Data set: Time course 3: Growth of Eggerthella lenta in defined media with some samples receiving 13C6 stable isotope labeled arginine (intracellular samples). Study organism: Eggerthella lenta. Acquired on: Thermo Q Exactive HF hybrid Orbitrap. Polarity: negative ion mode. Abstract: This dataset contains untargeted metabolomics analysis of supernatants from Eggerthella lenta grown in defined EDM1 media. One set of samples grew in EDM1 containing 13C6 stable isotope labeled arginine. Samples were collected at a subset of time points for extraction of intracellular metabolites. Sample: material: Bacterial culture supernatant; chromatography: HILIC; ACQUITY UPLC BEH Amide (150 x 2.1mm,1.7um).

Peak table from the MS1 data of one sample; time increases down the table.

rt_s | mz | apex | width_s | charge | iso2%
350 | 212.064 | 1.6e4 | 49 | - | -
351 | 212.135 | 1.5e4 | 10 | - | -
352 | 102.020 | 1.2e5 | 11 | - | -
352 | 94.981 | 1.1e5 | 5 | - | -
352 | 240.911 | 6.2e4 | 88 | - | -
352 | 160.805 | 1.7e4 | 13 | - | -
352 | 116.996 | 1.5e4 | 17 | - | -
352 | 162.801 | 1.4e4 | 23 | - | -
353 | 189.854 | 2.2e4 | 3 | - | -
353 | 187.907 | 3.0e4 | 16 | - | -
353 | 119.017 | 2.3e4 | 30 | - | -
353 | 212.130 | 2.3e4 | 13 | - | -
353 | 160.879 | 2.0e4 | 22 | - | -
353 | 189.905 | 2.0e4 | 48 | - | -
354 | 272.089 | 6.0e4 | 4 | - | -
354 | 226.084 | 2.0e4 | 3 | - | -
354 | 262.060 | 1.5e4 | 3 | - | -
356 | 112.987 | 2.1e4 | 5 | - | -
356 | 165.023 | 9.6e4 | 74 | - | -
356 | 140.986 | 7.5e4 | 6 | - | -
356 | 129.976 | 7.0e4 | 42 | - | -
356 | 187.872 | 1.9e4 | 3 | - | -
356 | 189.866 | 1.9e4 | 9 | - | -
357 | 197.963 | 3.7e4 | 82 | - | -
358 | 275.906 | 2.4e4 | 81 | - | -
358 | 200.023 | 2.0e4 | 10 | - | -
358 | 191.929 | 1.5e4 | 11 | - | -
359 | 130.051 | 1.5e5 | 11 | - | -
359 | 187.871 | 1.7e4 | 19 | - | -
361 | 187.814 | 3.2e4 | 22 | - | -
362 | 102.957 | 4.6e4 | 20 | - | -
363 | 212.133 | 2.0e4 | 12 | - | -
365 | 189.854 | 3.0e4 | 6 | - | -
365 | 91.000 | 2.3e4 | 10 | - | -
365 | 187.852 | 2.2e4 | 24 | - | -
365 | 319.827 | 1.7e4 | 14 | - | -
365 | 189.866 | 1.6e4 | 10 | - | -
365 | 189.811 | 2.1e4 | 7 | - | -
366 | 140.986 | 6.6e4 | 8 | - | -
368 | 189.808 | 1.6e4 | 3 | - | -
368 | 185.866 | 1.8e5 | 68 | - | -
368 | 143.865 | 1.5e5 | 69 | - | -
368 | 160.880 | 3.0e4 | 6 | - | -
368 | 90.987 | 2.6e4 | 5 | - | -
368 | 170.997 | 1.8e4 | 4 | - | -
369 | 130.051 | 1.3e5 | 11 | - | -
369 | 140.986 | 6.6e4 | 3 | - | -
369 | 163.840 | 3.8e4 | 33 | - | -
370 | 240.059 | 5.1e4 | 4 | - | -
370 | 145.942 | 3.2e4 | 30 | - | -
370 | 323.089 | 2.6e4 | 4 | - | -
370 | 160.806 | 1.9e4 | 10 | - | -
371 | 291.056 | 2.1e4 | 3 | - | -
372 | 124.984 | 2.2e5 | 4 | - | -
372 | 184.032 | 1.6e5 | 3 | - | -
372 | 330.070 | 1.3e5 | 4 | - | -
372 | 279.058 | 1.2e5 | 3 | - | -
372 | 157.013 | 1.1e5 | 3 | - | -
372 | 252.039 | 9.0e4 | 3 | - | -
372 | 306.077 | 7.2e4 | 3 | - | -
372 | 254.036 | 5.7e4 | 3 | - | -
372 | 303.050 | 5.6e4 | 4 | 1 | 33
372 | 90.988 | 5.0e4 | 7 | - | -
372 | 281.055 | 4.6e4 | 3 | - | -
372 | 175.981 | 4.1e4 | 4 | - | -
372 | 129.994 | 3.7e4 | 3 | - | -
372 | 413.004 | 3.3e4 | 4 | - | -
372 | 97.965 | 3.3e4 | 3 | - | -
372 | 335.061 | 3.1e4 | 5 | - | -
372 | 80.975 | 2.8e4 | 5 | - | -
372 | 227.017 | 2.6e4 | 3 | - | -
372 | 112.988 | 2.2e4 | 6 | - | -
373 | 130.051 | 1.4e5 | 6 | - | -
373 | 133.067 | 2.8e4 | 32 | - | -
373 | 122.976 | 2.5e4 | 41 | - | -
373 | 112.963 | 2.0e4 | 23 | - | -
373 | 148.970 | 1.6e4 | 56 | - | -
373 | 116.996 | 1.4e4 | 22 | - | -
374 | 194.906 | 1.5e4 | 28 | - | -
375 | 140.986 | 6.4e4 | 6 | - | -
375 | 205.098 | 2.3e4 | 4 | - | -
376 | 219.078 | 6.1e4 | 5 | - | -
377 | 91.020 | 5.9e4 | 16 | - | -
377 | 189.864 | 1.8e4 | 18 | - | -
377 | 191.928 | 1.6e4 | 16 | - | -
377 | 187.816 | 2.9e4 | 7 | - | -
377 | 160.807 | 2.2e4 | 7 | - | -
377 | 162.803 | 2.2e4 | 10 | - | -
377 | 189.812 | 1.8e4 | 9 | - | -
377 | 212.021 | 1.6e4 | 7 | - | -
378 | 117.056 | 1.5e4 | 38 | - | -
379 | 130.051 | 1.4e5 | 5 | - | -
379 | 140.986 | 6.4e4 | 5 | - | -
379 | 146.933 | 1.4e4 | 22 | - | -
380 | 91.000 | 2.1e4 | 20 | - | -
380 | 112.988 | 1.7e4 | 7 | - | -
380 | 122.894 | 4.0e4 | 20 | - | -
380 | 408.824 | 3.9e4 | 46 | - | -
380 | 186.898 | 3.3e4 | 19 | - | -
380 | 215.881 | 2.5e4 | 18 | - | -
380 | 394.891 | 1.5e4 | 15 | - | -
381 | 241.899 | 1.2e5 | 20 | - | -
381 | 168.887 | 1.0e5 | 19 | - | -
381 | 90.988 | 5.9e4 | 9 | - | -
381 | 153.900 | 5.0e4 | 21 | - | -
381 | 187.869 | 2.6e4 | 18 | - | -
381 | 180.973 | 1.9e4 | 15 | - | -
381 | 190.881 | 1.7e4 | 64 | - | -
382 | 212.885 | 5.7e4 | 20 | - | -
382 | 264.948 | 2.3e4 | 74 | - | -
382 | 212.132 | 2.0e4 | 25 | - | -
382 | 124.984 | 1.6e4 | 15 | - | -
382 | 189.848 | 1.5e4 | 12 | - | -
382 | 273.891 | 1.5e4 | 17 | - | -
383 | 171.114 | 3.2e4 | 3 | - | -
384 | 378.810 | 2.1e4 | 41 | - | -
385 | 116.072 | 1.4e5 | 21 | - | -
385 | 212.018 | 2.1e4 | 22 | - | -
385 | 384.847 | 1.6e4 | 51 | - | -
385 | 130.051 | 1.4e5 | 5 | - | -
385 | 258.916 | 9.6e4 | 51 | - | -
385 | 199.887 | 6.5e4 | 21 | - | -
385 | 102.957 | 5.0e4 | 19 | - | -
385 | 385.874 | 4.7e4 | 36 | - | -
385 | 340.836 | 4.4e4 | 67 | - | -
385 | 398.795 | 2.6e4 | 20 | - | -
385 | 208.935 | 2.2e4 | 21 | - | -
385 | 316.875 | 2.0e4 | 10 | - | -
385 | 175.001 | 1.6e4 | 16 | - | -
385 | 195.906 | 1.5e4 | 17 | - | -
385 | 100.905 | 1.4e4 | 9 | - | -
385 | 130.957 | 1.4e4 | 22 | - | -
386 | 187.909 | 4.5e4 | 20 | - | -
386 | 189.854 | 4.0e4 | 10 | - | -
386 | 104.954 | 1.9e4 | 22 | - | -
386 | 472.834 | 1.8e4 | 21 | - | -
386 | 212.130 | 1.7e4 | 15 | - | -
387 | 187.851 | 2.7e4 | 19 | - | -
387 | 266.090 | 2.2e4 | 4 | - | -
387 | 189.904 | 2.0e4 | 11 | - | -
388 | 326.904 | 4.1e4 | 43 | - | -
388 | 178.904 | 1.7e4 | 25 | - | -
388 | 172.958 | 2.0e4 | 25 | - | -
388 | 156.030 | 1.4e4 | 22 | - | -
389 | 177.903 | 1.7e4 | 15 | - | -
390 | 187.816 | 3.8e4 | 5 | - | -
391 | 335.891 | 9.8e4 | 30 | - | -
391 | 173.004 | 3.4e4 | 39 | - | -
391 | 138.907 | 3.3e4 | 51 | - | -
391 | 92.920 | 3.0e4 | 36 | - | -
391 | 243.899 | 2.9e4 | 19 | - | -
391 | 341.836 | 2.1e4 | 21 | - | -
391 | 118.030 | 1.5e4 | 20 | - | -
392 | 61.997 | 4.7e4 | 3 | - | -
392 | 98.907 | 3.1e4 | 83 | - | -
392 | 189.906 | 2.7e4 | 4 | - | -
392 | 174.956 | 2.6e4 | 79 | - | -
392 | 168.981 | 2.0e4 | 15 | - | -
392 | 386.842 | 1.1e5 | 83 | - | -
392 | 136.910 | 1.0e5 | 71 | - | -
392 | 182.897 | 7.2e4 | 51 | - | -
392 | 330.047 | 6.1e4 | 10 | - | -
392 | 138.860 | 5.8e4 | 37 | - | -
392 | 123.902 | 4.6e4 | 10 | - | -
392 | 174.865 | 4.2e4 | 16 | - | -
392 | 290.034 | 3.6e4 | 2 | - | -
392 | 186.864 | 2.5e4 | 21 | - | -
392 | 289.886 | 2.0e4 | 18 | - | -
392 | 130.875 | 2.0e4 | 7 | - | -
393 | 118.051 | 2.2e5 | 30 | - | -
393 | 172.868 | 2.1e5 | 22 | - | -
393 | 126.881 | 2.0e5 | 22 | - | -
393 | 128.878 | 1.2e5 | 22 | - | -
393 | 325.862 | 1.0e5 | 17 | - | -
393 | 376.813 | 5.2e4 | 50 | - | -
393 | 321.904 | 4.3e4 | 17 | - | -
393 | 189.809 | 3.7e4 | 3 | - | -
393 | 357.881 | 3.6e4 | 10 | - | -
393 | 279.857 | 2.7e4 | 17 | - | -
393 | 326.830 | 2.2e4 | 11 | - | -
393 | 142.982 | 2.1e4 | 33 | - | -
393 | 323.901 | 2.1e4 | 6 | - | -
394 | 111.020 | 2.2e5 | 28 | - | -
394 | 267.848 | 1.9e5 | 9 | - | -
394 | 92.928 | 1.5e5 | 2 | - | -
394 | 119.947 | 1.0e5 | 49 | - | -
394 | 359.878 | 3.4e4 | 4 | - | -
394 | 225.898 | 3.0e4 | 5 | - | -
394 | 318.830 | 2.9e4 | 3 | - | -
394 | 145.070 | 2.0e4 | 17 | - | -
394 | 215.869 | 2.2e5 | 3 | - | -
394 | 217.866 | 1.3e5 | 3 | - | -
394 | 162.876 | 1.2e5 | 5 | - | -
394 | 96.922 | 5.5e4 | 5 | - | -
394 | 177.845 | 3.4e4 | 4 | - | -
395 | 161.850 | 2.1e5 | 3 | - | -
395 | 181.838 | 1.9e5 | 3 | - | -
395 | 195.820 | 1.8e5 | 3 | - | -
395 | 203.844 | 1.6e5 | 4 | - | -
395 | 199.856 | 1.4e5 | 4 | - | -
